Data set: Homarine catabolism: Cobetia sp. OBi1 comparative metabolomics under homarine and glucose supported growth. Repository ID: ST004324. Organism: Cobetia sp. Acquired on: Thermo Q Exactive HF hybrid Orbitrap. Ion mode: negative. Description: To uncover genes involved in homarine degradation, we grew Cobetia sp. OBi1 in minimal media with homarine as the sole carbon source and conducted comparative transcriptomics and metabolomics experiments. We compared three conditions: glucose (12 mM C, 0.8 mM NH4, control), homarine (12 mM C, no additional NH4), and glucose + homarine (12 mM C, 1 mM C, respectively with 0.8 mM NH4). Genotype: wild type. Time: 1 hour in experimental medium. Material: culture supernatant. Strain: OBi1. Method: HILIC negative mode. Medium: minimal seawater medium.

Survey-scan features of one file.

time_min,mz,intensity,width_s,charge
17.77,202.073,2.2e5,6,-
17.77,146.035,2.1e5,5,-
17.77,119.024,2.1e5,4,-
17.77,225.090,1.4e5,30,-
17.77,174.078,9.5e4,25,-
17.77,142.040,9.3e4,26,-
17.77,162.078,9.3e4,31,-
17.77,107.037,7.9e4,17,-
17.77,172.051,7.9e4,8,-
17.77,76.990,6.5e4,11,-
17.77,218.068,6.3e4,20,-
17.77,257.116,6.3e4,7,-
17.77,217.073,5.6e4,18,-
17.78,107.043,4.2e5,18,1
17.78,133.040,2.2e5,5,-
17.78,112.998,1.7e5,24,-
17.78,120.019,1.4e5,11,-
17.78,230.105,1.2e5,18,-
17.78,159.030,9.8e4,21,-
17.78,162.030,9.5e4,11,-
17.78,200.058,9.3e4,17,-
17.78,85.040,8.6e4,25,-
17.78,169.051,8.6e4,30,-
17.78,158.072,8.4e4,9,-
17.78,147.056,7.4e4,15,-
17.78,177.041,6.9e4,15,-
17.78,283.638,6.8e4,124,-
17.78,143.035,6.4e4,27,-
17.78,168.077,5.8e4,8,-
17.80,129.091,1.3e5,56,-
17.80,61.005,5.1e4,10,-
17.81,117.018,1.1e5,42,-
17.83,392.865,7.3e4,115,-
17.85,113.035,2.3e5,182,-
17.85,154.062,6.1e4,8,-
17.85,116.034,5.8e4,23,-
17.86,108.019,3.1e5,7,-
17.86,138.030,1.5e5,10,-
17.86,178.062,1.5e5,16,-
17.86,135.030,1.5e5,6,-
17.86,94.004,1.3e5,11,-
17.86,160.062,1.3e5,24,-
17.86,104.024,1.2e5,4,-
17.86,137.046,8.5e4,13,-
17.86,92.033,7.5e4,20,-
17.86,176.046,7.5e4,14,-
17.86,180.078,7.3e4,16,-
17.86,79.029,6.3e4,9,-
17.86,135.019,6.2e4,17,-
17.86,149.054,6.1e4,22,-
17.86,207.089,5.9e4,10,-
17.86,332.897,5.8e4,5,-
17.86,94.040,5.3e4,8,-
17.89,61.001,3.3e5,62,-
17.89,126.030,6.7e4,18,-
17.89,158.036,5.7e4,11,-
17.94,61.001,1.9e5,8,-
17.96,76.987,1.6e5,9,-
17.96,158.072,5.6e4,12,-
17.97,204.913,7.0e4,30,-
17.99,161.046,2.0e5,7,-
17.99,159.011,1.1e5,11,-
17.99,199.062,8.5e4,36,-
17.99,226.074,6.2e4,8,-
17.99,154.062,6.0e4,10,-
17.99,155.046,5.4e4,10,-
17.99,240.089,5.3e4,6,-
18.01,115.014,7.7e4,7,-
18.01,61.027,6.9e4,11,-
18.02,143.071,6.0e4,24,-
18.02,141.030,5.9e4,15,-
18.02,94.994,5.6e4,8,-
18.05,227.566,8.0e4,27,-
18.05,88.039,5.4e4,11,-
18.07,212.132,5.3e4,9,-
18.08,134.985,6.5e4,4,-
18.08,198.023,6.2e4,9,-
18.08,290.903,6.0e4,13,-
18.10,107.037,6.8e4,9,-
18.10,328.880,6.3e4,9,-
18.12,298.914,6.6e4,9,-
18.12,76.990,6.5e4,30,-
18.13,90.009,3.3e5,6,-
18.13,176.046,5.9e4,6,-
18.13,149.035,5.8e4,9,-
18.13,103.039,5.4e4,13,-
18.15,115.003,5.3e4,30,-
18.16,61.998,1.7e5,9,-
18.16,61.002,1.5e5,9,-
18.20,143.107,1.6e5,119,-
18.20,85.040,6.5e4,13,-
18.21,102.055,8.0e4,102,-
18.24,61.036,7.2e4,31,-
18.26,224.930,7.8e4,75,-
18.26,168.041,5.2e4,18,-
18.27,149.054,9.3e4,11,-
18.27,176.057,7.4e4,8,-
18.27,148.062,6.1e4,9,-
18.29,99.019,2.8e5,13,-
18.29,61.009,9.5e4,78,-
